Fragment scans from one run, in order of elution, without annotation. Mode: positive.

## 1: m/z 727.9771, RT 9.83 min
x 87.046 intensity 22; x 88.051 intensity 5; x 203.128 intensity 5; x 704.470 intensity 5; x 724.813 intensity 14; x 725.154 intensity 8; x 725.495 intensity 15; x 725.824 intensity 7; x 726.163 intensity 10; x 727.973 intensity 100

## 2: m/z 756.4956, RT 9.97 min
x 87.044 intensity 17; x 200.122 intensity 3; x 203.126 intensity 6; x 341.199 intensity 3; x 442.783 intensity 3; x 733.504 intensity 2; x 734.010 intensity 3; x 756.497 intensity 100

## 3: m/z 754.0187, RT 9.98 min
x 87.045 intensity 100; x 117.094 intensity 17; x 200.120 intensity 37; x 203.127 intensity 24; x 204.130 intensity 19; x 261.172 intensity 17; x 341.190 intensity 22; x 417.243 intensity 21; x 733.486 intensity 20; x 733.981 intensity 21

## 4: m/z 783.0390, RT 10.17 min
x 87.045 intensity 100; x 117.090 intensity 14; x 200.121 intensity 12; x 203.129 intensity 25; x 438.287 intensity 16; x 525.350 intensity 9; x 763.007 intensity 12; x 781.193 intensity 20

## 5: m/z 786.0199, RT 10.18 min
x 87.045 intensity 22; x 145.085 intensity 4; x 203.126 intensity 7; x 417.257 intensity 4; x 707.464 intensity 4; x 783.182 intensity 6; x 783.542 intensity 11; x 783.878 intensity 22; x 784.206 intensity 21; x 786.016 intensity 100

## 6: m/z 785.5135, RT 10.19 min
x 87.044 intensity 15; x 200.123 intensity 7; x 203.126 intensity 8; x 261.166 intensity 4; x 409.275 intensity 4; x 782.192 intensity 8; x 783.190 intensity 23; x 783.540 intensity 13; x 783.880 intensity 9; x 785.518 intensity 100

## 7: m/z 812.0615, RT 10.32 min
x 87.045 intensity 100; x 99.080 intensity 16; x 145.085 intensity 20; x 200.123 intensity 20; x 203.131 intensity 50; x 258.162 intensity 19; x 261.173 intensity 22

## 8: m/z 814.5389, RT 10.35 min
x 87.044 intensity 14; x 200.123 intensity 3; x 203.125 intensity 5; x 229.137 intensity 3; x 417.245 intensity 3; x 814.537 intensity 100

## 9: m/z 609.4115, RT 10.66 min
x 158.963 intensity 9; x 216.922 intensity 7; x 371.159 intensity 5; x 389.249 intensity 6; x 447.297 intensity 5; x 609.415 intensity 100

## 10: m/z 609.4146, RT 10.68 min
x 117.091 intensity 5; x 157.122 intensity 6; x 184.890 intensity 8; x 351.228 intensity 6; x 438.287 intensity 5; x 609.415 intensity 100

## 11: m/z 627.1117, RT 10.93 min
x 158.964 intensity 76; x 216.921 intensity 65; x 218.920 intensity 22; x 226.952 intensity 100; x 409.266 intensity 19; x 438.796 intensity 17; x 447.294 intensity 33; x 563.371 intensity 19; x 621.421 intensity 33; x 624.034 intensity 76

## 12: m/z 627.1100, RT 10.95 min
x 90.976 intensity 34; x 158.965 intensity 50; x 216.921 intensity 46; x 218.921 intensity 26; x 226.953 intensity 100; x 313.201 intensity 25; x 447.289 intensity 31; x 505.343 intensity 30; x 621.420 intensity 38; x 624.037 intensity 60

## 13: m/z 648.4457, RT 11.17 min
x 117.092 intensity 6; x 158.966 intensity 4; x 175.133 intensity 5; x 226.952 intensity 7; x 438.286 intensity 5; x 447.291 intensity 4; x 505.335 intensity 4; x 621.419 intensity 5; x 646.429 intensity 4; x 648.444 intensity 100

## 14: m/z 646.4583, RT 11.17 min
x 158.962 intensity 53; x 226.951 intensity 100; x 380.249 intensity 43; x 438.290 intensity 77; x 447.289 intensity 72; x 496.837 intensity 59; x 505.335 intensity 72; x 621.426 intensity 70; x 622.422 intensity 55; x 644.443 intensity 43

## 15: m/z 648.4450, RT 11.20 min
x 117.092 intensity 5; x 158.965 intensity 6; x 175.135 intensity 4; x 389.252 intensity 4; x 409.274 intensity 4; x 438.280 intensity 4; x 496.332 intensity 4; x 505.341 intensity 5; x 621.417 intensity 5; x 648.443 intensity 100

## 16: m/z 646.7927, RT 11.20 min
x 158.964 intensity 53; x 175.133 intensity 56; x 226.952 intensity 64; x 409.273 intensity 100; x 438.287 intensity 43; x 447.291 intensity 68; x 496.325 intensity 55; x 505.333 intensity 45; x 563.374 intensity 72; x 621.422 intensity 72

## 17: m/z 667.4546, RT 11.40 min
x 90.978 intensity 17; x 158.964 intensity 31; x 175.134 intensity 8; x 226.953 intensity 59; x 294.939 intensity 7; x 554.376 intensity 6; x 563.377 intensity 6; x 621.431 intensity 8; x 648.442 intensity 7; x 667.455 intensity 100

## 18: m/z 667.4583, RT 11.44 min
x 87.046 intensity 8; x 90.976 intensity 7; x 117.092 intensity 5; x 158.965 intensity 14; x 226.951 intensity 23; x 409.268 intensity 5; x 447.293 intensity 9; x 648.445 intensity 6; x 664.432 intensity 5; x 667.454 intensity 100

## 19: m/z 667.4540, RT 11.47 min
x 87.045 intensity 6; x 90.976 intensity 5; x 158.964 intensity 15; x 226.951 intensity 15; x 313.201 intensity 5; x 429.286 intensity 4; x 438.284 intensity 4; x 447.294 intensity 5; x 621.414 intensity 5; x 667.456 intensity 100

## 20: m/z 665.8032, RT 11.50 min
x 87.044 intensity 23; x 90.977 intensity 20; x 158.965 intensity 66; x 226.951 intensity 100; x 389.250 intensity 21; x 409.268 intensity 20; x 447.293 intensity 19; x 505.336 intensity 32; x 563.380 intensity 27; x 621.419 intensity 20

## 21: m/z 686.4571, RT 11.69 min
x 87.045 intensity 6; x 158.963 intensity 10; x 203.130 intensity 6; x 226.950 intensity 12; x 475.290 intensity 7; x 667.457 intensity 10; x 667.802 intensity 17; x 668.126 intensity 8; x 683.465 intensity 6; x 686.455 intensity 100

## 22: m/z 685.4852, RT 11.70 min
x 87.046 intensity 100; x 90.977 intensity 63; x 226.954 intensity 74; x 243.941 intensity 47; x 525.352 intensity 55; x 563.372 intensity 46; x 667.459 intensity 64; x 667.790 intensity 51; x 683.442 intensity 57

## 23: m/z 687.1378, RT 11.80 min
x 158.964 intensity 4; x 175.133 intensity 4; x 226.953 intensity 4; x 438.294 intensity 5; x 467.312 intensity 4; x 496.331 intensity 4; x 525.345 intensity 4; x 679.460 intensity 4; x 685.446 intensity 4; x 687.138 intensity 100

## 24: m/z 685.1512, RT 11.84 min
x 175.133 intensity 78; x 226.952 intensity 88; x 380.247 intensity 78; x 389.254 intensity 67; x 438.288 intensity 71; x 447.297 intensity 71; x 467.312 intensity 60; x 505.334 intensity 100; x 621.420 intensity 64; x 679.467 intensity 73

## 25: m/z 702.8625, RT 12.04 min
x 87.042 intensity 9; x 90.978 intensity 8; x 158.965 intensity 39; x 162.997 intensity 8; x 200.122 intensity 6; x 203.131 intensity 5; x 226.952 intensity 100; x 294.938 intensity 14; x 362.931 intensity 10; x 699.464 intensity 7

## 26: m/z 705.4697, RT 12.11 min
x 117.093 intensity 8; x 158.963 intensity 25; x 216.925 intensity 6; x 226.951 intensity 100; x 233.174 intensity 7; x 294.941 intensity 7; x 362.919 intensity 9; x 467.316 intensity 7; x 690.793 intensity 6; x 705.469 intensity 80

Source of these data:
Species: Mus musculus
Acquired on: maXis
Preparation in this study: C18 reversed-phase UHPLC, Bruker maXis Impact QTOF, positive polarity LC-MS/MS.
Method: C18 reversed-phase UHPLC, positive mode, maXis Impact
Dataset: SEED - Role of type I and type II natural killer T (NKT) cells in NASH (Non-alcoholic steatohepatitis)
